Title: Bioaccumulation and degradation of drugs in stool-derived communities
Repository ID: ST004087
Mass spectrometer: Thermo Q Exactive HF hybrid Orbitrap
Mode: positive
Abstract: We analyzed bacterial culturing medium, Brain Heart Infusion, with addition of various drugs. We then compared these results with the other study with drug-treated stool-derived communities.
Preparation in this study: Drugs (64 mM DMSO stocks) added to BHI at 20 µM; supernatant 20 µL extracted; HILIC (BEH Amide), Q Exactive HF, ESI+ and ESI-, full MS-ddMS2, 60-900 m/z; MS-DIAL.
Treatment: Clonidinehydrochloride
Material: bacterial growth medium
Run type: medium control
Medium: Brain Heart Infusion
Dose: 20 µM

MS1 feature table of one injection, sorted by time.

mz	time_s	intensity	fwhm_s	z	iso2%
325.148	182	1.3e6	3	2	-
376.219	182	1.1e6	4	-	-
404.227	182	1.1e6	3	-	-
271.104	182	1.1e6	3	-	-
526.773	182	1.0e6	2	2	-
332.193	182	9.6e5	4	-	-
402.283	182	7.7e5	3	-	-
273.174	182	6.6e5	3	-	-
489.115	182	6.0e5	2	-	-
383.240	182	5.9e5	4	-	-
287.177	182	5.3e5	3	-	-
258.679	182	4.9e5	4	-	-
325.167	182	4.7e5	2	-	-
408.209	182	4.5e5	4	-	-
459.256	182	3.6e5	3	-	-
238.155	182	3.6e5	3	-	-
369.735	182	3.5e5	2	-	-
373.683	182	3.4e5	3	-	-
427.710	182	3.4e5	3	-	-
294.676	182	3.3e5	3	-	-
404.214	183	4.0e6	2	1	8
517.335	183	3.2e6	2	1	-
518.265	183	2.0e6	2	2	-
295.150	183	1.4e6	3	1	-
201.645	183	1.4e6	3	2	-
335.193	183	1.3e6	2	-	-
374.276	183	1.3e6	3	-	-
432.220	183	7.9e5	3	-	-
252.163	183	7.8e5	3	2	-
414.217	183	7.0e5	3	-	-
391.193	183	6.9e5	3	-	-
319.173	183	6.0e5	3	-	-
272.682	183	4.7e5	3	-	-
390.210	183	4.2e5	3	-	-
419.213	183	4.1e5	3	-	-
366.213	183	4.0e5	3	-	-
292.163	183	3.9e5	3	-	-
433.240	183	3.5e5	2	-	-
347.168	183	3.3e5	2	-	-
392.215	183	3.3e5	2	-	-
